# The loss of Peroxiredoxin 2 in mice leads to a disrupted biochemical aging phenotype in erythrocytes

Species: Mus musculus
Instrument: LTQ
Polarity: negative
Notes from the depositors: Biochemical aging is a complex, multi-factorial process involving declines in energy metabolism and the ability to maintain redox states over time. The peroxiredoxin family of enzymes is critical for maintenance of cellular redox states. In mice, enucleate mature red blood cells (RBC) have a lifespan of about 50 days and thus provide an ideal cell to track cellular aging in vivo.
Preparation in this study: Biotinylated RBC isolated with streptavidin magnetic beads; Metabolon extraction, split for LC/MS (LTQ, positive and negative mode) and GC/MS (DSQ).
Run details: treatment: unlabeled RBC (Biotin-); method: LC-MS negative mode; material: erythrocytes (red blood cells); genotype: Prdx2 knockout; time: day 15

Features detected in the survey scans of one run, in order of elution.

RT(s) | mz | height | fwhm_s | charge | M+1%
189 | 647.4 | 7.5e3 | 1 | 1 | 25
189 | 192.3 | 2.5e3 | 3 | - | -
189 | 337.3 | 1.8e3 | 3 | - | -
189 | 775.2 | 1.4e3 | 4 | - | -
189 | 385.1 | 5.8e3 | 2 | 1 | 24
189 | 327.8 | 4.7e3 | 4 | - | -
189 | 328.9 | 3.8e3 | 9 | - | -
189 | 363.3 | 1.6e3 | 8 | - | -
190 | 409.7 | 2.2e3 | 2 | - | -
190 | 592.3 | 1.3e3 | 2 | 1 | 41
190 | 331.1 | 1.7e3 | 2 | - | -
191 | 334.5 | 3.1e3 | 3 | - | -
191 | 314.3 | 1.3e3 | 4 | - | -
191 | 462.2 | 1.3e4 | 2 | 1 | 18
191 | 252.1 | 1.5e3 | 5 | - | -
191 | 439.1 | 1.3e3 | 3 | - | -
192 | 326.5 | 1.4e3 | 3 | - | -
192 | 330.7 | 3.5e3 | 7 | - | -
192 | 356.7 | 2.1e3 | 6 | - | -
192 | 461.4 | 1.7e3 | 4 | - | -
192 | 442.4 | 1.5e3 | 3 | - | -
193 | 120.3 | 3.5e3 | 32 | - | -
193 | 316.8 | 4.2e3 | 4 | - | -
194 | 691.4 | 4.9e3 | 2 | 1 | 45
194 | 385.1 | 3.5e3 | 1 | - | -
194 | 372.6 | 2.3e3 | 6 | - | -
194 | 192.1 | 1.9e3 | 2 | - | -
194 | 417.9 | 1.6e3 | 4 | - | -
194 | 417.0 | 1.4e3 | 8 | - | -
195 | 442.8 | 1.8e3 | 5 | - | -
195 | 418.2 | 1.5e3 | 5 | - | -
195 | 353.3 | 1.3e3 | 12 | - | -
195 | 197.1 | 8.1e3 | 3 | - | -
195 | 379.2 | 1.6e3 | 3 | - | -
195 | 362.4 | 1.4e3 | 3 | - | -
195 | 266.2 | 1.3e3 | 5 | - | -
196 | 202.3 | 4.6e3 | 4 | - | -
196 | 328.6 | 2.5e3 | 3 | - | -
196 | 418.7 | 1.7e3 | 8 | - | -
196 | 484.0 | 1.6e3 | 2 | - | -
196 | 250.2 | 1.9e3 | 6 | - | -
196 | 345.1 | 1.7e3 | 5 | - | -
196 | 363.1 | 1.5e3 | 4 | - | -
197 | 329.7 | 1.9e3 | 5 | - | -
197 | 313.4 | 1.6e3 | 4 | - | -
197 | 240.1 | 1.2e4 | 2 | - | -
197 | 373.0 | 3.2e3 | 5 | - | -
197 | 217.1 | 2.6e3 | 7 | - | -
197 | 174.2 | 2.1e3 | 13 | - | -
197 | 474.5 | 1.6e3 | 6 | - | -
197 | 455.9 | 1.6e3 | 2 | - | -
197 | 350.9 | 1.5e3 | 8 | - | -
198 | 372.2 | 1.8e3 | 4 | - | -
198 | 156.5 | 3.4e3 | 12 | - | -
198 | 266.6 | 2.4e3 | 8 | - | -
198 | 440.4 | 2.0e3 | 4 | - | -
198 | 333.6 | 1.8e3 | 11 | - | -
198 | 341.0 | 1.7e3 | 5 | - | -
198 | 260.2 | 1.7e3 | 3 | - | -
198 | 339.2 | 1.6e3 | 7 | - | -
198 | 400.0 | 1.5e3 | 3 | - | -
198 | 310.4 | 1.3e3 | 4 | - | -
199 | 332.3 | 1.8e3 | 3 | - | -
199 | 247.0 | 1.6e3 | 10 | - | -
199 | 735.5 | 2.7e3 | 3 | 1 | 65
199 | 360.9 | 2.4e3 | 2 | - | -
199 | 288.9 | 1.7e3 | 4 | - | -
199 | 523.9 | 1.4e3 | 5 | - | -
200 | 325.1 | 1.5e3 | 14 | - | -
200 | 518.4 | 1.4e3 | 7 | - | -
200 | 305.2 | 1.3e3 | 9 | - | -
200 | 286.2 | 1.6e3 | 3 | - | -
200 | 348.6 | 1.7e3 | 3 | - | -
200 | 263.3 | 1.4e3 | 5 | - | -
201 | 208.1 | 9.0e3 | 2 | - | -
201 | 330.9 | 4.3e3 | 3 | 1 | 22
201 | 300.9 | 2.3e3 | 5 | - | -
201 | 416.9 | 1.7e3 | 9 | - | -
201 | 314.4 | 1.3e3 | 4 | - | -
201 | 258.6 | 2.4e3 | 3 | - | -
202 | 252.1 | 7.2e3 | 3 | - | -
202 | 274.5 | 1.6e3 | 3 | - | -
202 | 327.6 | 1.5e3 | 6 | - | -
202 | 142.3 | 4.9e3 | 3 | - | -
202 | 316.7 | 2.9e3 | 7 | - | -
202 | 372.6 | 2.3e3 | 15 | - | -
202 | 329.8 | 1.6e3 | 4 | - | -
202 | 599.5 | 1.4e3 | 2 | - | -
202 | 544.5 | 1.4e3 | 3 | - | -
203 | 296.3 | 1.5e3 | 9 | - | -
203 | 419.7 | 1.5e3 | 4 | - | -
204 | 779.6 | 3.0e3 | 2 | 1 | 51
204 | 440.1 | 1.9e3 | 5 | - | -
204 | 443.8 | 1.5e3 | 2 | - | -
204 | 208.1 | 6.9e3 | 2 | - | -
204 | 445.6 | 1.4e3 | 5 | - | -
205 | 300.4 | 1.5e3 | 10 | - | -
205 | 313.3 | 3.5e3 | 3 | - | -
205 | 400.8 | 1.8e3 | 5 | 1 | 36
205 | 520.7 | 1.5e3 | 5 | - | -
